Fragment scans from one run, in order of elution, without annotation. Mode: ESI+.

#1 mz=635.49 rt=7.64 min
265.301 | 425
279.239 | 782
283.255 | 495
339.286 | 3486
353.393 | 3493
355.352 | 368
543.540 | 2116
561.517 | 878
617.548 | 9999

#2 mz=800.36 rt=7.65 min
339.297 | 9999
341.346 | 367
603.555 | 5014
621.595 | 7626
765.660 | 347

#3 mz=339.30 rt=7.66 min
106.975 | 547
121.038 | 396
134.977 | 1454
137.154 | 579
139.066 | 459
149.142 | 2317
163.041 | 2101
165.157 | 968
181.217 | 635
191.071 | 814
194.989 | 1669
199.145 | 1167
265.281 | 9999
282.973 | 822
321.387 | 384

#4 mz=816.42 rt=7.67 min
337.384 | 1050
339.365 | 7294
340.354 | 2330
341.337 | 1001
353.369 | 8090
354.361 | 2685
355.347 | 4199
356.366 | 1323
617.646 | 7968
618.622 | 7245
619.633 | 1042
621.337 | 581
622.305 | 337
635.467 | 9999
636.553 | 8700
637.460 | 658
779.472 | 434
780.642 | 388

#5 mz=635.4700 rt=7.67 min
247.236 | 329
265.276 | 313
279.268 | 676
339.330 | 3396
353.323 | 3127
354.409 | 424
526.473 | 410
543.527 | 2361
544.604 | 1658
561.597 | 469
599.594 | 377
617.563 | 9999
618.658 | 2812

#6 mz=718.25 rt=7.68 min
285.266 | 9999
311.258 | 7675
521.506 | 6528
538.614 | 600
539.360 | 2607

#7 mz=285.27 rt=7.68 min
78.956 | 333
80.986 | 1860
83.047 | 478
84.902 | 489
89.012 | 828
92.999 | 414
95.064 | 5639
97.038 | 2907
103.021 | 860
109.057 | 4509
110.972 | 1485
117.086 | 785
120.991 | 389
123.041 | 3337
126.998 | 344
131.104 | 336
137.062 | 2766
211.106 | 4475
229.228 | 9999

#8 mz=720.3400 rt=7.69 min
285.225 | 6972
286.245 | 1087
311.303 | 1421
312.324 | 1023
313.279 | 7489
521.505 | 531
522.788 | 1965
523.516 | 9999
539.249 | 528
540.095 | 731
541.002 | 2519

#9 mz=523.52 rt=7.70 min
151.164 | 518
179.232 | 340
194.213 | 488
211.106 | 9999
220.122 | 393
221.266 | 767
237.299 | 2500
239.219 | 7499
267.261 | 476
285.117 | 1003
286.270 | 944
295.164 | 768
297.173 | 492
313.271 | 575
447.438 | 308

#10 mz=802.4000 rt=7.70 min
339.289 | 9999
340.316 | 3159
341.336 | 6620
353.374 | 314
603.590 | 1313
604.583 | 2688
605.572 | 5288
621.498 | 2098
622.529 | 4299
623.460 | 3217

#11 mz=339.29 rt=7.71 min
94.993 | 805
107.006 | 420
109.087 | 1489
110.954 | 333
120.996 | 1351
122.990 | 436
135.105 | 1804
137.104 | 310
149.147 | 747
163.108 | 867
165.032 | 510
177.210 | 537
181.030 | 368
247.167 | 3225
265.295 | 9999
283.248 | 648
321.334 | 575

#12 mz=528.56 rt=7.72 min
198.136 | 1481
315.206 | 523
329.232 | 501
331.283 | 1119
341.281 | 382
343.375 | 314
355.262 | 655
356.312 | 1554
357.306 | 368
371.295 | 9999
372.304 | 2398
472.325 | 3850
473.395 | 1383
493.373 | 329
498.331 | 3840
499.380 | 1649
512.393 | 2237
513.387 | 9726
514.369 | 3906

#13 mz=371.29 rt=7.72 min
198.150 | 2398
199.089 | 436
214.203 | 417
341.231 | 920
356.280 | 9999
357.387 | 2440

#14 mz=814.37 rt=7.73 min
337.392 | 758
339.279 | 5288
353.300 | 6552
355.389 | 2428
617.548 | 9374
635.492 | 9999

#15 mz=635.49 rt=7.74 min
265.248 | 411
279.311 | 390
283.210 | 375
339.361 | 4118
353.318 | 3047
525.582 | 457
543.615 | 2315
561.649 | 519
617.532 | 9999

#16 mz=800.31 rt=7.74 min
339.297 | 9999
603.521 | 5956
621.469 | 7748

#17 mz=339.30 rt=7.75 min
92.929 | 323
95.050 | 1376
96.915 | 509
107.062 | 768
109.043 | 745
110.912 | 576
121.055 | 1837
123.090 | 1006
124.890 | 699
133.158 | 605
135.104 | 2372
139.124 | 310
148.982 | 1503
163.137 | 1614
165.113 | 388
167.079 | 348
177.140 | 382
181.120 | 387
191.128 | 437
199.124 | 468
247.263 | 5151
265.292 | 9999
283.251 | 511
303.266 | 421
321.351 | 643

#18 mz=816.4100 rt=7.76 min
337.285 | 1225
339.294 | 6830
340.361 | 2307
341.377 | 480
353.372 | 7060
354.401 | 2558
355.399 | 3537
356.366 | 1399
617.610 | 7455
618.611 | 6484
619.642 | 490
621.288 | 344
635.504 | 9999
636.582 | 7577
637.620 | 420
779.413 | 305
780.605 | 373

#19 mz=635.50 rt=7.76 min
265.322 | 565
279.286 | 722
335.374 | 444
339.416 | 3584
340.313 | 596
353.325 | 3388
354.349 | 393
525.498 | 594
526.652 | 339
543.540 | 2822
544.678 | 731
561.595 | 1099
617.553 | 9999
618.654 | 3308

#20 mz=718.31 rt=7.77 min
285.326 | 9999
311.328 | 7924
521.451 | 6948
538.630 | 420
539.312 | 3193

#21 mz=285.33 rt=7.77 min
80.976 | 3091
82.959 | 864
84.954 | 695
88.973 | 429
94.906 | 5883
97.078 | 2898
102.963 | 692
108.952 | 4575
111.093 | 2300
117.063 | 318
122.986 | 3689
137.099 | 2204
144.958 | 365
173.076 | 316
211.227 | 5634
229.288 | 9999

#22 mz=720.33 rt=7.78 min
285.248 | 9999
286.259 | 2286
311.280 | 4724
312.275 | 1841
313.286 | 5610
521.459 | 2359
522.469 | 2229
523.510 | 7870
539.240 | 1965
540.142 | 1198
540.906 | 2080

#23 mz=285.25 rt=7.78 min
82.936 | 970
88.964 | 886
94.963 | 7275
96.054 | 666
96.956 | 2734
98.931 | 528
102.979 | 885
109.046 | 5600
110.003 | 842
111.088 | 2871
117.075 | 993
122.991 | 4289
123.983 | 698
130.933 | 403
137.074 | 3332
145.099 | 376
150.969 | 417
193.070 | 682
211.159 | 5810
212.162 | 688
229.171 | 9999
230.263 | 1654

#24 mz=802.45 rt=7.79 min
339.335 | 9999
340.308 | 4531
341.294 | 4934
603.728 | 1859
604.633 | 4091
605.610 | 3933
621.507 | 2727
622.561 | 6664
623.580 | 2307
766.455 | 341

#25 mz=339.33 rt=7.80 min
95.057 | 994
97.025 | 330
106.980 | 625
110.036 | 330
110.969 | 730
121.039 | 1446
123.064 | 796
124.963 | 459
135.051 | 2029
137.135 | 586
139.078 | 652
149.157 | 1921
151.077 | 692
153.134 | 496
163.135 | 1193
165.004 | 612
171.032 | 455
181.107 | 333
191.230 | 573
195.193 | 500
199.133 | 360
205.154 | 360
247.251 | 6240
265.231 | 9999
266.247 | 3017
283.297 | 1465
321.240 | 583

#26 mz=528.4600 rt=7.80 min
198.103 | 1267
315.274 | 680
316.345 | 392
329.265 | 494
331.254 | 1351
343.298 | 335
355.279 | 610
356.311 | 1207
357.354 | 531
371.327 | 9755
372.297 | 2795
441.287 | 381
457.387 | 379
472.309 | 3899
473.427 | 1295
493.353 | 333
498.352 | 4157
499.377 | 1472
512.390 | 2450
513.414 | 9999
514.446 | 3476
528.466 | 1979

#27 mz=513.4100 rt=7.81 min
198.140 | 542
315.321 | 346
316.292 | 625
329.385 | 801
341.250 | 488
343.216 | 823
355.286 | 1211
357.318 | 366
456.315 | 339
457.349 | 465
496.366 | 528
497.489 | 4162
498.366 | 9999
499.447 | 4680

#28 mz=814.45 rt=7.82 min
337.340 | 734
339.299 | 6044
353.347 | 6576
355.346 | 2939
617.548 | 9999
634.857 | 1126
635.490 | 8568

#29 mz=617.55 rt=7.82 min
189.110 | 580
221.197 | 597
235.058 | 748
245.225 | 646
247.283 | 595
263.251 | 615
265.308 | 4736
275.289 | 890
279.337 | 4316
301.228 | 544
307.324 | 501
317.363 | 629
319.262 | 3205
331.378 | 793
333.378 | 2335
335.389 | 4824
353.436 | 3479
355.416 | 8036
359.830 | 363
393.418 | 509
403.405 | 418
420.304 | 490
431.484 | 677
445.157 | 618
463.499 | 1651
473.744 | 343
487.458 | 335
515.593 | 352
517.515 | 359
525.637 | 3618
541.604 | 1033
543.657 | 9999
560.642 | 366
561.619 | 3850
581.565 | 556
599.535 | 2374

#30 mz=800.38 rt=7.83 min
339.309 | 9999
603.555 | 5673
620.933 | 790
621.580 | 7499
765.652 | 360

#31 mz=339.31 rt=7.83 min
94.960 | 1122
96.912 | 345
107.045 | 468
109.054 | 752
111.044 | 638
121.060 | 1371
123.097 | 1157
125.039 | 475
135.053 | 1859
137.065 | 402
149.051 | 1450
151.076 | 518
163.114 | 953
165.039 | 685
167.206 | 332
177.105 | 342
191.062 | 446
199.069 | 419
265.314 | 9999
283.162 | 1160
321.287 | 446

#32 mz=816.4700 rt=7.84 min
337.362 | 884
339.349 | 6845
340.351 | 2223
341.406 | 390
353.337 | 6650
354.341 | 2802
355.345 | 3488
356.389 | 1448
617.593 | 6557
618.549 | 6611
621.338 | 453
635.486 | 9999
636.504 | 7182
779.546 | 327
780.598 | 386

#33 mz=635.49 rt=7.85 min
279.316 | 522
339.331 | 3298
353.285 | 3359
354.297 | 440
543.586 | 2148
544.669 | 1394
561.499 | 711
562.532 | 548
599.633 | 607
617.589 | 9999
618.647 | 3325

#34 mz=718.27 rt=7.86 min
285.338 | 9999
311.263 | 7973
521.474 | 6288
538.441 | 417
539.375 | 2817

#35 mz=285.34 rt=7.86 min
80.959 | 3354
83.005 | 832
84.983 | 679
88.875 | 503
94.923 | 5995
97.070 | 1318
102.992 | 787
109.038 | 4216
110.998 | 1726
116.967 | 476
123.016 | 3986
124.989 | 330
137.105 | 1326
193.191 | 874
211.077 | 4238
229.193 | 9999

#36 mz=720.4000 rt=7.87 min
285.211 | 9999
286.244 | 3215
311.289 | 5239
312.253 | 2676
313.258 | 4045
521.443 | 2109
522.457 | 3181
523.505 | 5200
539.284 | 1960
540.162 | 1483
540.877 | 1864

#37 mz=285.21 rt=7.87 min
78.944 | 432
80.997 | 4545
81.987 | 453
82.975 | 427
85.066 | 1642
89.003 | 864
95.040 | 9691
95.933 | 753
97.063 | 3130
99.078 | 736
103.013 | 2127
109.074 | 6274
110.119 | 1151
111.037 | 3049
112.021 | 473
116.972 | 895
123.087 | 3874
124.151 | 660
137.010 | 2267
138.016 | 450
143.013 | 350
151.165 | 441
151.885 | 451
160.079 | 368
173.138 | 416
193.183 | 474
209.026 | 399
211.213 | 5380
212.081 | 1700
229.136 | 9999

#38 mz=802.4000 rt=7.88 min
339.315 | 9999
340.340 | 3466
341.377 | 1164
603.583 | 3054
604.614 | 3674
605.667 | 1000
621.516 | 6069
622.536 | 5341
623.465 | 579

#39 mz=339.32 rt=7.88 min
94.906 | 750
97.075 | 676
107.021 | 820
109.029 | 1256
120.941 | 1550
123.068 | 773
135.094 | 2433
136.070 | 424
136.980 | 393
139.092 | 407
148.990 | 1444
151.142 | 522
163.074 | 1318
165.170 | 505
177.148 | 727
181.093 | 382
191.163 | 466
195.172 | 321
247.303 | 5014
248.207 | 1243
265.232 | 9999
266.227 | 1675
283.205 | 738

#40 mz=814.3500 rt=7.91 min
337.396 | 871
339.373 | 5561
353.354 | 5683
355.405 | 2763
615.589 | 448
617.572 | 9999
633.554 | 552
635.090 | 3017
635.699 | 6498

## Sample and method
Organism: Prochlorococcus marinus
Acquired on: LTQ XL
Preparation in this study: Total lipid extract of culture; LTQ XL mass spectrometry, positive ion mode.
Extract: total lipid extract
Method: LTQ XL, positive mode
Strain: MIT 9215
Material: culture cells
Title: Prochlorococcus marinus str. MIT 9215 TLE positive mode
Tags: Cyanobacteria, intact polar lipids, Prochlorococcus
